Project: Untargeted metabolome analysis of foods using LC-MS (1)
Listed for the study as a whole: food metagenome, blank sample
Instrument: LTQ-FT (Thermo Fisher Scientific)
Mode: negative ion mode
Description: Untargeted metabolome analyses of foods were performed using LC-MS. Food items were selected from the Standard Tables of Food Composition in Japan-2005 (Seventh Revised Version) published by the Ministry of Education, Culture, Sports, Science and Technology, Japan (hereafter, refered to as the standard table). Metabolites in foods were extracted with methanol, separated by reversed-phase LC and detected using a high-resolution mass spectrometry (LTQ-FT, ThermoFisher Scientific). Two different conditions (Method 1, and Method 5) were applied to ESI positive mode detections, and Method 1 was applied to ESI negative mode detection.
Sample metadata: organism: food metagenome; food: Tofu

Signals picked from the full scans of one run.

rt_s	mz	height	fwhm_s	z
593	818.366	1.6e4	38	-
593	1272.794	1.6e4	32	-
593	394.611	1.6e4	37	-
594	929.850	4.2e4	38	-
594	959.344	3.4e4	38	1
594	964.835	3.3e4	42	-
594	1074.324	2.8e4	32	1
594	747.097	2.1e4	42	-
594	1302.788	2.1e4	30	-
594	428.917	2.1e4	48	-
594	158.979	2.0e4	28	-
594	1129.816	1.9e4	36	2
594	1000.839	1.8e4	22	2
594	1300.788	1.7e4	34	-
596	701.888	8.6e4	42	-
596	930.848	6.4e4	36	1
596	1072.824	6.3e4	36	1
596	842.863	6.1e4	40	-
596	903.853	4.3e4	40	1
596	758.878	3.3e4	38	2
596	426.920	3.1e4	50	-
596	962.257	3.0e4	44	-
596	928.849	3.0e4	36	-
596	873.858	2.9e4	34	-
596	1014.835	2.8e4	38	2
596	619.896	2.8e4	42	1
596	1158.812	2.7e4	38	-
596	541.901	2.7e4	46	-
596	1070.825	2.5e4	36	-
596	618.904	2.5e4	22	-
596	591.901	2.5e4	44	-
596	561.200	2.0e4	42	-
596	872.859	2.0e4	25	-
596	931.349	1.8e4	24	1
596	988.173	1.8e4	9	-
596	775.373	1.8e4	40	1
596	1190.805	1.8e4	34	-
596	716.384	1.7e4	34	2
596	1076.821	1.6e4	40	-
598	702.884	8.7e4	40	-
598	558.911	5.5e4	46	-
598	673.892	4.4e4	42	2
598	559.912	3.4e4	40	-
598	843.105	3.4e4	42	-
598	945.346	3.3e4	36	1
598	901.354	3.3e4	38	2
598	845.362	3.1e4	40	-
598	760.876	2.8e4	40	-
598	987.840	2.7e4	32	-
598	542.898	2.6e4	46	-
598	874.857	2.6e4	36	1
598	612.651	2.5e4	46	-
598	946.845	2.4e4	34	1
598	402.917	2.4e4	19	-
598	562.076	2.3e4	44	-
598	654.881	2.1e4	36	-
598	552.467	2.0e4	14	-
598	516.978	2.0e4	42	-
598	1019.833	1.9e4	38	-
598	424.975	1.7e4	14	-
598	276.954	1.7e4	46	-
598	1244.799	1.7e4	36	-
598	702.387	1.7e4	30	1
600	700.887	1.0e5	42	-
600	844.862	1.0e5	40	-
600	389.938	8.4e4	46	-
600	843.864	6.9e4	42	-
600	787.873	6.3e4	40	-
600	672.891	5.5e4	42	-
600	830.865	3.6e4	40	2
600	773.874	3.6e4	38	-
600	956.844	3.6e4	42	-
600	690.580	3.2e4	16	-
600	818.865	3.1e4	36	-
600	614.743	2.8e4	44	-
600	562.955	2.8e4	44	-
600	844.363	2.7e4	30	-
600	1043.831	2.5e4	40	-
600	1003.336	2.5e4	30	-
600	675.890	2.5e4	42	-
600	967.427	2.4e4	44	-
600	1001.837	2.4e4	36	2
600	519.214	2.4e4	44	-
600	517.722	2.4e4	44	-
600	958.344	2.3e4	36	-
600	1301.788	2.3e4	27	-
600	889.355	2.2e4	34	-
600	959.693	2.1e4	46	-
600	729.383	2.1e4	24	-
600	358.945	2.1e4	42	-
600	1018.333	2.0e4	30	-
600	1303.788	2.0e4	32	1
600	1132.815	1.9e4	34	-
600	1161.811	1.8e4	36	-
600	1116.817	1.8e4	34	-
600	244.964	1.7e4	42	-
600	1185.807	1.7e4	32	-
600	630.879	1.6e4	19	1
600	610.574	1.6e4	44	-
600	563.836	1.6e4	42	-
602	788.871	5.9e4	38	1
602	540.901	4.4e4	46	-
602	516.898	3.7e4	19	1
602	690.567	3.4e4	8	-
602	613.844	3.3e4	16	-
602	832.364	3.0e4	32	-
602	750.210	2.6e4	42	-
602	158.978	2.3e4	48	-
602	748.650	2.3e4	42	-
602	561.909	2.0e4	44	-
602	1273.793	1.8e4	36	1
602	673.227	1.8e4	42	-
602	1122.376	1.8e4	42	-
602	989.339	1.7e4	31	2
602	672.392	1.6e4	14	-
602	659.393	1.6e4	34	-
602	847.071	1.5e4	46	-
603	394.616	2.0e4	4	-
603	424.970	1.8e4	16	-
605	613.854	2.2e4	18	-
613	487.040	3.8e4	10	1
613	601.020	3.4e4	10	1
616	373.059	3.5e4	11	1
619	259.079	2.0e4	14	1
622	905.294	7.1e4	15	2
622	803.755	3.3e4	12	2
625	678.210	6.0e4	14	1
625	882.292	3.7e4	15	2
625	827.268	2.1e4	12	-
625	824.268	1.7e4	14	2
631	241.092	1.7e4	20	-
633	384.936	3.3e4	12	-
633	658.983	2.2e4	12	-
633	597.003	2.0e4	12	-
633	575.022	1.9e4	10	-
633	461.028	1.9e4	12	-
633	529.016	1.8e4	12	-
633	393.041	1.6e4	12	-
633	377.067	1.5e4	12	-
636	636.820	1.0e5	12	1
636	552.858	8.9e4	12	1
636	704.807	7.2e4	12	-
636	484.871	6.6e4	14	-
636	772.795	6.5e4	12	-
636	468.897	6.3e4	12	-
636	400.909	6.0e4	12	-
636	688.833	5.9e4	9	-
636	604.872	5.5e4	12	-
636	536.885	5.4e4	12	-
636	316.948	5.0e4	14	-
636	248.961	4.5e4	14	-
636	756.821	3.9e4	9	-
636	856.757	3.4e4	12	-
636	840.783	3.2e4	9	-
636	672.859	2.9e4	9	-
636	810.932	2.5e4	9	-
636	726.970	2.4e4	12	-
636	824.808	2.1e4	9	-
636	924.744	2.1e4	32	-
636	452.923	2.1e4	12	-
636	878.920	2.0e4	9	-
636	612.977	2.0e4	12	-
636	794.958	1.9e4	12	-
636	742.944	1.9e4	12	-
636	590.995	1.8e4	14	-
636	740.847	1.7e4	9	-
636	643.008	1.6e4	12	-
640	642.776	6.5e4	18	-
640	626.802	4.3e4	21	-
640	710.763	4.3e4	18	-
640	862.713	3.1e4	20	-
640	474.853	2.9e4	18	-
640	778.751	2.8e4	18	-
640	930.701	2.5e4	18	-
640	694.789	2.4e4	20	-
640	542.841	2.4e4	16	-
640	846.739	2.0e4	16	-
640	610.828	2.0e4	12	-
640	424.987	1.8e4	12	-
640	762.777	1.7e4	14	-
640	998.687	1.7e4	18	-
640	394.631	1.5e4	9	-
643	558.815	5.1e4	16	-
643	794.725	4.4e4	20	-
643	587.030	3.9e4	21	1
643	354.852	3.6e4	20	-
643	946.674	3.5e4	20	-
643	422.840	3.5e4	20	-
643	338.878	3.5e4	18	-
643	732.693	2.9e4	16	-
643	632.758	2.8e4	12	-
643	406.866	2.5e4	21	-
643	1014.662	2.4e4	20	-
643	784.707	2.3e4	16	-
643	868.669	2.0e4	14	-
643	700.746	1.9e4	12	-
643	936.657	1.8e4	14	-
643	952.630	1.7e4	14	-
643	576.787	1.7e4	18	-
643	660.747	1.6e4	18	-
645	506.801	4.9e4	18	-
645	490.827	4.7e4	18	-
645	810.699	4.3e4	23	-
645	580.745	4.2e4	14	-
645	800.682	3.9e4	14	-
645	648.732	3.3e4	14	-
645	438.814	3.1e4	23	-
645	680.680	2.9e4	14	-
645	564.771	2.9e4	14	-
645	716.720	2.5e4	14	-
645	603.004	2.4e4	16	-
645	512.758	2.4e4	14	-
645	496.784	2.2e4	12	-
645	884.643	2.2e4	14	-
645	968.606	1.9e4	16	-
645	722.953	1.8e4	9	-
645	528.732	1.7e4	11	-
645	444.770	1.6e4	12	-
645	670.663	1.6e4	12	3
647	574.789	5.6e4	20	-
647	726.737	5.0e4	23	-
647	270.891	3.6e4	18	-
647	745.181	3.5e4	18	1
647	816.655	3.3e4	11	-
647	664.706	3.2e4	16	-
647	596.719	3.0e4	16	-
647	894.660	2.7e4	20	-
647	748.668	2.5e4	14	-
647	832.629	2.1e4	14	-
647	286.865	2.1e4	18	-
647	900.618	2.0e4	11	-
647	1020.618	1.6e4	14	-
649	590.762	7.0e4	18	-
649	658.750	6.2e4	20	-
649	742.711	4.2e4	20	-
649	674.724	3.6e4	23	-
649	826.672	3.4e4	20	-
649	606.736	3.4e4	18	-
649	758.685	2.7e4	18	-
649	370.826	2.4e4	16	-
649	764.641	2.1e4	9	-
649	744.708	2.0e4	16	-
649	690.697	1.8e4	18	-
649	980.621	1.7e4	18	-
649	948.673	1.7e4	20	-
649	454.787	1.6e4	13	-
652	690.575	5.2e4	13	-
652	878.686	3.2e4	23	-
652	962.648	2.9e4	25	-
652	522.775	2.9e4	20	-
652	910.635	2.7e4	13	-
652	1046.608	2.5e4	20	-
652	1030.635	2.5e4	23	-
652	978.623	2.5e4	20	-
652	1062.585	2.2e4	20	-
652	592.761	1.9e4	18	-
652	842.647	1.7e4	18	-
654	925.235	3.0e4	11	-
654	994.595	2.0e4	20	-
654	665.972	1.7e4	13	-
656	872.730	6.0e4	15	-
656	636.957	5.0e4	11	-
656	568.970	4.6e4	9	-
656	720.918	4.3e4	9	-
656	552.996	3.5e4	9	-
656	788.905	3.3e4	9	3
656	401.047	3.0e4	9	-
656	804.880	2.9e4	11	-
656	772.932	2.9e4	9	-
656	872.867	2.8e4	9	-
656	704.943	2.8e4	9	-
656	652.930	2.3e4	9	-
656	485.008	2.2e4	9	-
656	736.892	2.2e4	9	-
656	1161.200	2.1e4	11	-
656	790.766	1.9e4	11	-
656	417.021	1.8e4	9	-
656	911.232	1.6e4	11	-
658	804.743	9.2e4	17	-
658	720.780	8.9e4	20	-
658	1041.196	7.2e4	13	1
658	1109.183	6.8e4	13	1
658	1093.210	6.4e4	11	1
658	1009.248	5.9e4	11	1
658	888.704	5.5e4	15	-
658	264.935	5.3e4	18	-
658	789.213	4.5e4	11	-
658	1193.146	3.7e4	11	1
658	654.791	3.7e4	13	-
658	1040.652	3.1e4	13	-
658	1177.173	3.1e4	13	-
658	940.718	2.8e4	16	-
658	974.664	2.4e4	13	-
658	940.855	2.4e4	9	-
658	1125.157	2.4e4	11	-
658	1261.135	2.3e4	9	-
658	570.830	2.0e4	18	-
658	674.956	1.8e4	18	-
658	681.945	1.7e4	11	-
658	874.727	1.6e4	20	-
658	690.930	1.6e4	17	-
658	1245.159	1.6e4	9	-
661	500.845	9.0e4	20	-
661	432.857	8.3e4	15	-
661	364.870	7.3e4	20	-
661	348.896	7.2e4	17	-
661	904.678	6.7e4	13	-
661	416.883	6.6e4	20	-
661	788.768	5.5e4	18	-
661	956.692	5.5e4	13	-
661	280.908	5.4e4	20	-
661	972.666	4.6e4	13	-
661	822.714	4.4e4	13	-
661	754.726	4.2e4	15	-
661	633.129	3.9e4	18	-
661	920.653	3.8e4	13	-
661	988.640	3.6e4	15	-
661	806.740	3.5e4	13	-
661	906.677	3.3e4	11	-
661	770.700	3.2e4	15	-
661	518.817	3.1e4	13	-
661	922.650	3.1e4	9	-
661	1056.628	3.0e4	11	-
661	1024.678	2.9e4	13	-
661	842.880	2.8e4	13	-
661	617.154	2.7e4	15	-
661	380.844	2.7e4	15	-
661	890.702	2.6e4	15	-
661	502.843	2.5e4	13	-
661	722.778	2.4e4	15	-
661	758.917	2.3e4	13	-
661	606.969	2.3e4	20	-
661	1072.601	2.3e4	9	-
661	638.817	2.0e4	9	-
661	434.855	1.9e4	13	-
661	774.892	1.8e4	11	-
661	769.104	1.8e4	11	-
663	516.819	9.6e4	17	-
663	836.691	8.0e4	13	-
663	768.702	6.7e4	13	-
663	613.856	6.6e4	24	-
663	448.831	6.4e4	15	-
663	532.793	6.1e4	13	-
663	616.754	5.3e4	18	-
663	602.778	4.0e4	17	-
663	838.688	4.0e4	15	-
663	670.765	3.7e4	15	-
663	686.739	3.2e4	17	-
663	852.665	3.2e4	11	-
663	700.716	3.0e4	18	-
663	990.639	2.9e4	9	-
663	450.829	2.5e4	18	-
663	854.663	2.4e4	9	-
663	1004.613	2.4e4	9	-
663	936.625	2.2e4	11	-
665	1151.096	4.3e4	6	-
665	1067.133	3.8e4	9	-
665	394.619	3.3e4	22	-
665	296.882	2.5e4	20	-
665	618.752	2.2e4	18	-
667	1167.070	9.0e4	11	1
667	915.184	6.1e4	11	-
667	1267.007	6.0e4	11	-
667	1251.033	5.5e4	9	-
667	939.145	3.6e4	9	-
667	1037.283	2.7e4	13	-
667	839.328	2.4e4	13	-
667	623.205	2.3e4	14	-
667	534.791	1.8e4	15	-
669	690.583	8.9e4	31	-
669	613.863	6.6e4	19	-
669	913.138	6.6e4	11	-
669	1445.435	6.5e4	14	-
669	989.113	6.4e4	11	-
669	905.151	4.9e4	9	-
669	1023.106	4.9e4	15	1
669	481.137	4.6e4	27	-
669	947.634	4.5e4	11	-
669	817.163	4.2e4	13	-
669	969.296	4.1e4	11	-
669	1031.595	3.8e4	11	-
669	424.983	3.7e4	13	-
669	1065.088	3.7e4	11	-
669	885.332	3.4e4	11	-
669	480.494	3.3e4	26	-
669	1053.257	3.3e4	11	-
669	901.126	3.1e4	9	-
669	871.157	3.0e4	13	-
669	1129.421	2.6e4	56	-
669	517.348	2.5e4	48	2
669	960.971	2.3e4	73	-
669	670.715	2.1e4	27	-
671	843.105	9.9e4	84	-
671	1131.029	9.8e4	11	1
671	955.118	8.4e4	9	-
671	847.154	8.2e4	12	-
671	519.215	7.4e4	80	1
671	677.027	6.4e4	80	-
671	675.755	5.9e4	48	-
671	673.226	5.9e4	80	-
